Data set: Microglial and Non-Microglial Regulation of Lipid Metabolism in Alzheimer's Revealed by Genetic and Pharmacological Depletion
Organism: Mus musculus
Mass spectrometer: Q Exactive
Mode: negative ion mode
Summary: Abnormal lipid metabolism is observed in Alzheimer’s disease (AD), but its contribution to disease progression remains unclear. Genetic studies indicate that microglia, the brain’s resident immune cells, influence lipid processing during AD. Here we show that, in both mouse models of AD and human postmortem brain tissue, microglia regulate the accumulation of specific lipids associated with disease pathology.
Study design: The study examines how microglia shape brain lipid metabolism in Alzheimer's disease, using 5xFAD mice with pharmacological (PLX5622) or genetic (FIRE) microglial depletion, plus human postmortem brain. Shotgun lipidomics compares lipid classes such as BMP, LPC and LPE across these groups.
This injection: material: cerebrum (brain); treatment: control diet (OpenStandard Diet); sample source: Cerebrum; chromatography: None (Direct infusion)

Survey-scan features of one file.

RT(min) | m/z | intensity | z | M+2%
2.02 | 791.934 | 2.6e4 | - | -
2.05 | 866.501 | 2.3e4 | - | -
2.05 | 653.305 | 2.2e4 | - | -
2.09 | 957.786 | 2.4e4 | - | -
2.11 | 844.560 | 3.0e4 | - | -
2.11 | 721.519 | 2.8e4 | - | -
2.13 | 802.513 | 2.6e4 | - | -
2.13 | 760.484 | 2.1e4 | - | -
2.16 | 860.635 | 3.8e4 | 1 | -
2.16 | 791.937 | 2.8e4 | - | -
2.16 | 680.361 | 2.5e4 | - | -
2.16 | 825.452 | 2.1e4 | - | -
2.17 | 623.283 | 2.1e4 | - | -
2.18 | 578.273 | 6.0e5 | 1 | 30
2.18 | 768.528 | 1.0e5 | 1 | -
2.18 | 834.619 | 7.0e4 | 1 | -
2.18 | 720.516 | 5.9e4 | - | -
2.18 | 826.513 | 3.3e4 | - | -
2.18 | 748.523 | 3.3e4 | - | -
2.18 | 823.578 | 2.7e4 | - | -
2.18 | 863.654 | 2.5e4 | - | -
2.18 | 817.532 | 2.1e4 | - | -
2.19 | 609.286 | 8.3e4 | - | -
2.19 | 638.294 | 5.3e4 | - | -
2.19 | 723.261 | 4.2e4 | - | -
2.19 | 700.525 | 2.1e4 | - | -
2.20 | 610.279 | 7.3e4 | - | -
2.20 | 761.993 | 2.8e4 | - | -
2.20 | 723.454 | 2.4e4 | - | -
2.20 | 575.372 | 2.2e4 | - | -
2.22 | 711.364 | 4.7e4 | - | -
2.28 | 790.550 | 2.3e4 | - | -
2.28 | 740.425 | 3.7e4 | - | -
2.28 | 611.283 | 2.6e4 | - | -
2.28 | 792.542 | 2.2e4 | - | -
2.28 | 727.544 | 2.1e4 | - | -
2.29 | 778.573 | 2.3e4 | - | -
2.30 | 664.346 | 6.7e4 | 1 | -
2.41 | 608.283 | 2.3e5 | - | -
2.48 | 765.307 | 2.7e4 | - | -
2.52 | 580.279 | 2.2e4 | - | -
2.52 | 749.530 | 2.2e4 | - | -
2.58 | 748.524 | 3.7e4 | - | -
2.60 | 738.503 | 2.4e4 | - | -
2.64 | 597.427 | 8.9e5 | 1 | 30
2.64 | 920.922 | 1.7e5 | - | -
2.64 | 568.967 | 1.7e5 | - | -
2.64 | 668.961 | 1.5e5 | - | -
2.64 | 618.964 | 1.5e5 | - | -
2.64 | 854.932 | 1.4e5 | - | -
2.64 | 718.958 | 1.3e5 | - | -
2.64 | 581.432 | 1.3e5 | - | -
2.64 | 934.940 | 1.2e5 | - | -
2.64 | 954.925 | 1.2e5 | - | -
2.64 | 820.930 | 1.2e5 | - | -
2.64 | 868.948 | 1.2e5 | - | -
2.64 | 768.955 | 1.2e5 | - | -
2.64 | 654.946 | 1.1e5 | - | -
2.64 | 754.939 | 1.1e5 | - | -
2.64 | 986.913 | 1.1e5 | - | -
2.64 | 968.942 | 1.0e5 | - | -
2.64 | 602.969 | 9.6e4 | - | -
2.64 | 624.952 | 8.1e4 | - | -
2.64 | 834.947 | 7.9e4 | - | -
2.64 | 720.937 | 7.2e4 | - | -
2.64 | 790.936 | 7.1e4 | 1 | -
2.64 | 574.955 | 6.5e4 | - | -
2.64 | 702.963 | 5.8e4 | - | -
2.64 | 802.956 | 5.3e4 | - | -
2.64 | 984.935 | 4.7e4 | - | -
2.64 | 724.944 | 4.6e4 | - | -
2.64 | 640.947 | 4.4e4 | - | -
2.64 | 567.948 | 4.3e4 | - | -
2.64 | 740.940 | 3.9e4 | - | -
2.64 | 688.947 | 3.9e4 | - | -
2.64 | 962.970 | 3.6e4 | - | -
2.64 | 902.951 | 3.5e4 | - | -
2.64 | 804.537 | 3.3e4 | - | -
2.64 | 620.960 | 3.3e4 | - | -
2.64 | 670.957 | 3.2e4 | - | -
2.64 | 583.429 | 3.2e4 | - | -
2.64 | 840.933 | 3.1e4 | - | -
2.64 | 796.985 | 3.0e4 | - | -
2.64 | 770.950 | 2.9e4 | - | -
2.64 | 750.498 | 2.7e4 | - | -
2.64 | 892.946 | 2.7e4 | - | -
2.64 | 650.941 | 2.6e4 | - | -
2.64 | 842.949 | 2.5e4 | - | -
2.64 | 551.954 | 2.4e4 | - | -
2.64 | 958.939 | 2.3e4 | - | -
2.64 | 780.950 | 2.2e4 | - | -
2.64 | 850.521 | 2.2e4 | - | -
2.64 | 610.955 | 2.2e4 | - | -
2.64 | 720.953 | 2.1e4 | - | -
2.69 | 748.526 | 3.2e4 | - | -
2.77 | 694.356 | 3.0e4 | - | -
2.94 | 597.427 | 6.4e5 | 1 | 30
2.94 | 920.922 | 1.1e5 | - | -
2.94 | 868.948 | 1.0e5 | - | -
2.94 | 668.961 | 8.7e4 | - | -
2.94 | 934.939 | 8.6e4 | - | -
2.94 | 854.932 | 8.6e4 | - | -
2.94 | 568.967 | 8.4e4 | - | -
2.94 | 968.941 | 8.3e4 | - | -
2.94 | 618.964 | 7.8e4 | - | -
2.94 | 954.924 | 7.2e4 | - | -
2.94 | 768.954 | 7.2e4 | - | -
2.94 | 986.912 | 7.1e4 | - | -
2.94 | 754.939 | 6.6e4 | - | -
2.94 | 718.957 | 6.1e4 | - | -
2.94 | 820.930 | 5.9e4 | - | -
2.94 | 834.946 | 5.7e4 | - | -
2.94 | 602.969 | 4.9e4 | - | -
2.94 | 654.945 | 4.8e4 | - | -
2.94 | 734.953 | 4.8e4 | - | -
2.94 | 720.937 | 4.7e4 | - | -
2.94 | 818.951 | 4.0e4 | - | -
2.94 | 684.955 | 3.8e4 | - | -
2.94 | 584.949 | 3.7e4 | - | -
2.94 | 582.435 | 3.6e4 | - | -
2.94 | 984.935 | 3.4e4 | - | -
2.94 | 634.959 | 3.3e4 | - | -
2.94 | 574.955 | 3.3e4 | - | -
2.94 | 740.940 | 3.1e4 | - | -
2.94 | 702.962 | 3.0e4 | - | -
2.94 | 802.956 | 3.0e4 | - | -
2.94 | 836.941 | 2.9e4 | - | -
2.94 | 896.978 | 2.5e4 | - | -
2.94 | 796.986 | 2.3e4 | - | -
2.94 | 620.960 | 2.2e4 | - | -
3.05 | 597.427 | 5.0e5 | 1 | 29
3.08 | 710.430 | 1.1e5 | - | -
3.13 | 797.545 | 2.4e4 | - | -
3.26 | 724.430 | 6.2e4 | 1 | -
3.27 | 597.427 | 2.7e5 | 1 | 27
3.31 | 862.651 | 3.8e4 | - | -
3.33 | 740.425 | 4.0e4 | 1 | 29
3.34 | 810.540 | 2.6e4 | - | -
3.39 | 765.565 | 3.5e4 | - | -
3.48 | 597.427 | 2.7e5 | - | -
3.48 | 599.423 | 8.7e4 | 1 | -
3.48 | 618.964 | 4.5e4 | - | -
3.48 | 613.421 | 3.7e4 | - | -
3.48 | 718.958 | 3.4e4 | - | -
3.54 | 597.427 | 3.5e5 | 1 | 33
3.54 | 768.954 | 4.1e4 | - | -
3.54 | 613.421 | 4.0e4 | - | -
3.54 | 920.920 | 3.8e4 | - | -
3.54 | 684.955 | 2.8e4 | - | -
3.54 | 718.957 | 2.7e4 | - | -
3.69 | 597.427 | 1.3e5 | 1 | -
3.71 | 724.430 | 5.3e4 | - | -
3.72 | 599.423 | 4.2e4 | - | -
3.79 | 724.430 | 6.0e4 | 1 | -
3.79 | 599.423 | 3.5e4 | - | -
3.92 | 597.427 | 1.9e5 | 1 | 25
3.92 | 618.964 | 4.0e4 | - | -
3.92 | 718.958 | 2.8e4 | - | -
3.92 | 810.540 | 2.8e4 | - | -
3.99 | 597.427 | 2.7e5 | 1 | 27
3.99 | 568.967 | 7.0e4 | - | -
3.99 | 613.421 | 6.0e4 | - | -
3.99 | 618.964 | 5.8e4 | - | -
3.99 | 768.954 | 4.3e4 | - | -
3.99 | 602.969 | 4.1e4 | - | -
3.99 | 654.945 | 4.1e4 | - | -
3.99 | 754.938 | 3.9e4 | - | -
3.99 | 854.931 | 3.9e4 | - | -
3.99 | 718.957 | 3.8e4 | - | -
3.99 | 834.946 | 3.3e4 | - | -
3.99 | 820.929 | 3.3e4 | - | -
3.99 | 734.953 | 3.3e4 | - | -
3.99 | 784.950 | 3.0e4 | - | -
3.99 | 634.959 | 2.8e4 | - | -
3.99 | 574.955 | 2.8e4 | - | -
3.99 | 554.952 | 2.7e4 | - | -
3.99 | 720.937 | 2.7e4 | - | -
3.99 | 884.943 | 2.4e4 | - | -
3.99 | 620.945 | 2.2e4 | - | -
3.99 | 588.954 | 2.2e4 | - | -
